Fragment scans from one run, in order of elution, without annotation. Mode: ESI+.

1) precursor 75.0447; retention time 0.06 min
57.034 100
72.259 5
75.045 90

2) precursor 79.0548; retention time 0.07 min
51.024 4
53.039 31
61.011 3
63.428 2
63.998 17
68.197 2
72.337 2
77.039 3
79.055 100

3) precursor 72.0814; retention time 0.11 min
55.019 22
55.055 98
56.050 3
57.058 34
62.894 2
72.081 100

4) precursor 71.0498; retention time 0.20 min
53.039 18
61.363 2
71.050 100

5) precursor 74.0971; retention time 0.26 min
56.050 22
57.034 5
57.045 3
57.071 1
59.037 1
69.980 1
71.030 2
71.530 1
72.028 1
74.097 100

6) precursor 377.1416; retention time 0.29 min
58.934 3
84.960 5
266.928 5
280.911 4
292.902 6
294.901 9
298.921 6
310.914 5
312.910 42
318.698 5
325.873 7
330.922 9
340.275 5
353.876 6
358.891 4
364.174 4
377.143 100

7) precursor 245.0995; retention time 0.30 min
56.965 4
70.061 21
84.960 21
98.976 3
177.953 5
191.968 20
193.912 3
203.970 4
210.942 3
213.036 5
213.072 6
221.907 9
221.927 6
221.979 14
230.930 4
230.992 6
234.951 27
245.099 100

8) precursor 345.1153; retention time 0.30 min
84.087 6
84.960 43
91.034 7
102.971 7
135.994 6
158.927 12
176.938 28
204.933 14
232.929 42
239.861 6
250.939 12
285.867 9
321.897 7
327.100 6
330.891 7
345.114 100

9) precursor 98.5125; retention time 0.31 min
56.966 100
72.938 4
77.999 4
87.004 29
90.948 3
96.010 3

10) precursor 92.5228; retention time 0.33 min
56.966 4
59.962 4
60.958 100
81.015 16
90.020 11

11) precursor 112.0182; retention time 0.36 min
56.050 2
56.965 12
61.040 3
67.055 2
68.008 4
70.066 3
70.942 12
77.013 11
79.997 3
84.045 2
84.081 4
86.018 4
88.005 6
88.953 6
89.002 100
97.010 4
98.008 59
107.012 4

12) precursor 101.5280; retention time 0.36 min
56.965 100
70.013 19
79.018 58
88.024 20
97.008 3

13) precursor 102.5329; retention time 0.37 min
56.965 100
70.013 10
79.018 45
88.024 22

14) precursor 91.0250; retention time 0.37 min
56.966 100
70.013 4
79.018 13
88.024 6

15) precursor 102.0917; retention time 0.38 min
56.966 100
70.013 13
79.018 52
88.024 25

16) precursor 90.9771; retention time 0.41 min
56.965 100
70.013 4
79.018 14
88.024 7

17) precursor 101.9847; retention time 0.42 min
56.965 100
70.013 14
79.018 55
88.024 26

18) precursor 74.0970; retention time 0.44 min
56.050 34
57.034 12
57.071 3
71.030 3
71.530 1
74.097 100

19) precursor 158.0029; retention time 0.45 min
56.965 3
78.998 23
84.960 10
97.008 65
102.971 2
106.992 61
123.117 6
125.003 100
130.008 3
148.018 3
158.003 2

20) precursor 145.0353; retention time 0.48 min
60.987 4
78.998 6
84.960 12
97.008 11
104.009 4
122.019 100
145.035 2

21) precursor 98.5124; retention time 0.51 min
56.965 100
72.938 4
77.999 4
87.004 30
90.948 3
96.010 3

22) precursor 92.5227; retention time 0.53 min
56.965 3
59.962 3
60.958 100
72.009 3
81.015 14
90.020 10

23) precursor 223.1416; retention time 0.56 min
56.965 3
84.960 2
98.976 6
116.986 5
134.996 3
158.970 5
174.985 5
176.980 100
181.986 6
186.090 3
194.991 13
199.996 67
223.141 89

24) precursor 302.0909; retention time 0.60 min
84.960 100
98.976 2
102.970 13
120.981 3
173.012 7
191.022 40
209.033 4
213.922 2
278.898 3

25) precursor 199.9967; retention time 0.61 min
55.935 3
56.965 3
84.960 2
98.976 24
116.986 26
128.951 4
134.996 21
135.945 2
146.961 3
158.012 2
158.971 5
174.985 4
176.980 100
181.986 6
194.991 16
199.996 62

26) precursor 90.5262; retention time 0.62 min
56.965 20
61.029 96
62.032 100
63.033 25
72.081 4
79.018 3
88.023 2

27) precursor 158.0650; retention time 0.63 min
56.965 12
60.045 3
61.029 6
98.976 100
112.046 2
116.986 89
125.002 3
134.996 52
140.002 4
153.007 4

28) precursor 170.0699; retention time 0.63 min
56.965 13
61.029 8
84.960 16
89.060 3
93.058 3
98.976 100
99.979 3
102.970 3
112.028 3
116.986 83
119.019 7
126.044 4
128.951 3
134.996 43
140.002 6
153.007 3
158.012 9
163.027 3

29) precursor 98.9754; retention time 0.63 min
56.965 100
57.045 3
71.050 3
71.952 13
72.938 10
77.999 7
79.055 4
81.070 5
87.004 60
88.005 23
90.948 6
96.010 7
97.010 11
98.976 38

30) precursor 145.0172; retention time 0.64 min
56.965 89
60.987 3
78.998 6
84.960 16
97.008 14
98.976 2
102.971 3
104.009 4
116.986 3
116.997 2
121.966 4
122.019 100
134.996 3
135.008 4

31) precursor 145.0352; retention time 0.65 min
56.965 80
60.987 3
78.998 6
84.960 16
97.008 12
98.976 3
102.970 2
104.009 3
116.986 3
116.997 2
121.017 2
121.966 5
122.019 100
134.996 3
135.008 3
145.035 3

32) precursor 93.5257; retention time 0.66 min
56.965 5
62.024 7
71.030 100
80.035 18

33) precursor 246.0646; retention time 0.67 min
56.965 9
84.960 8
87.994 7
98.976 100
105.003 11
106.005 12
116.986 95
134.996 59
148.016 6
158.013 12
174.985 15
175.984 18
176.023 18
176.046 17
187.028 10
199.985 16
205.038 52
228.017 11

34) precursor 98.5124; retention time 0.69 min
56.965 100
70.066 4
71.952 3
72.938 5
77.999 5
87.004 40
90.948 4
96.010 5

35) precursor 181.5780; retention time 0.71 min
56.965 12
98.976 98
99.979 2
116.986 100
117.989 3
134.996 73
140.002 7
153.007 5
158.012 10
176.980 5

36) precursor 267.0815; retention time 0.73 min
84.960 17
99.004 22
123.003 12
126.998 7
141.013 44
150.998 4
155.029 4
169.009 63
174.900 4
179.029 24
192.911 19
196.940 13
197.040 100
202.895 4
210.921 11
220.905 31
238.916 3
248.971 11

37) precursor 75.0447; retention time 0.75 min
56.966 28
57.034 4
57.045 21
57.053 8
58.029 42
59.208 4
67.501 4
71.575 7
75.045 100

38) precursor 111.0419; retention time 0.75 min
56.966 14
70.066 4
70.070 13
77.013 8
79.018 4
88.005 100
97.010 62
98.976 2
102.029 2
111.044 3

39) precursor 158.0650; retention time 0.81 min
56.965 10
61.029 2
97.008 3
98.976 100
106.992 3
116.986 87
125.002 4
134.996 47
140.002 4
153.007 3

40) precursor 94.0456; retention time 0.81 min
62.024 9
71.030 100
80.035 21
82.014 2

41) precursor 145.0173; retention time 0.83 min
56.965 56
60.987 3
78.997 6
84.960 16
97.008 12
98.987 2
102.971 2
104.009 3
116.986 2
116.997 2
121.966 3
122.019 100
135.008 3

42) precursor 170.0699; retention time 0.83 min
56.965 14
61.029 9
84.960 29
92.050 3
93.058 5
98.976 100
99.979 3
102.971 5
112.028 3
116.986 82
119.019 7
126.044 3
128.951 5
134.996 46
140.002 7
153.007 4
158.012 9
163.027 3

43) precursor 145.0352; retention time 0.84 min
56.965 56
60.987 3
78.998 6
84.960 15
97.008 13
102.971 3
104.009 3
116.997 2
121.967 3
122.019 100
135.008 2
145.035 4

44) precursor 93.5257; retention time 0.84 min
56.965 2
62.024 7
71.030 100
80.035 22

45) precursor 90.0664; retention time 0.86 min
56.966 24
61.029 100
62.032 98
72.081 4
79.018 4

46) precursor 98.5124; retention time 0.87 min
56.965 100
70.066 3
71.952 3
72.938 4
77.999 5
87.004 37
90.948 3
96.010 4

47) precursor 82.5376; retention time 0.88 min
56.965 21
58.961 4
62.024 7
71.030 100
80.035 24

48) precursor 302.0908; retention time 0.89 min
84.960 100
98.975 3
102.971 19
173.012 6
186.936 3
191.023 40
209.033 7
213.922 6
234.906 3
238.920 2
250.903 2
255.933 3
278.897 9

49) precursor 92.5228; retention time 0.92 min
56.965 2
59.962 3
60.958 100
63.033 16
64.037 19
72.009 2
81.015 22
90.020 11

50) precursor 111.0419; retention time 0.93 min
56.965 20
60.045 4
77.013 4
79.018 4
88.005 100
97.010 47
106.015 3

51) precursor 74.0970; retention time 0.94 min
56.050 26
57.034 10
57.070 3
71.030 1
74.097 100

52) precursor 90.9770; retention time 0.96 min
56.965 100
61.029 3
62.032 5
63.033 36
70.013 3
79.018 13
88.024 5

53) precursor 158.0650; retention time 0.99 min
56.965 11
78.998 2
97.008 6
98.976 100
106.992 6
116.986 97
125.002 10
134.996 62
140.002 4
153.007 4

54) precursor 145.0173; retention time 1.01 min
56.965 34
60.987 3
78.998 6
84.960 15
97.008 12
102.970 3
104.009 3
116.997 2
121.966 3
122.019 100
135.008 2

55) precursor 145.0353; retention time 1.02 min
56.965 32
60.987 3
78.998 5
84.960 14
97.008 12
102.970 3
104.009 2
116.997 2
121.966 3
122.019 100
135.008 2
145.035 3

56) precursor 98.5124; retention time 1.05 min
56.965 100
72.938 4
77.999 3
87.004 31
90.948 3
96.010 4

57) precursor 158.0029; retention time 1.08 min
56.965 12
78.998 3
84.960 2
97.008 9
98.976 93
106.992 8
116.986 100
125.002 14
134.996 73
140.002 4
153.007 5

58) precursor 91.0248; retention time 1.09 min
56.965 100
62.033 3
63.033 20
70.013 3
79.018 14
88.023 8

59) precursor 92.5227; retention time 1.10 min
59.962 4
60.958 100
63.033 6
64.037 7
81.015 19
90.020 7

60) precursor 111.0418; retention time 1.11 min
55.055 2
56.966 26
60.045 9
71.943 2
77.013 19
79.018 5
86.018 4
88.005 100
88.023 14
97.010 56
111.044 3

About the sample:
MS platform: Q Exactive Plus
Sample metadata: setting: city: Collegeville; state: PA; material: backyard soil; extract: methanol/dichloromethane/ethyl acetate/acetonitrile 1:1:1:1; method: C18 reverse phase, positive mode, Q Exactive Plus
Project: Universtiy of Oklahoma USA soils 2019
Accession: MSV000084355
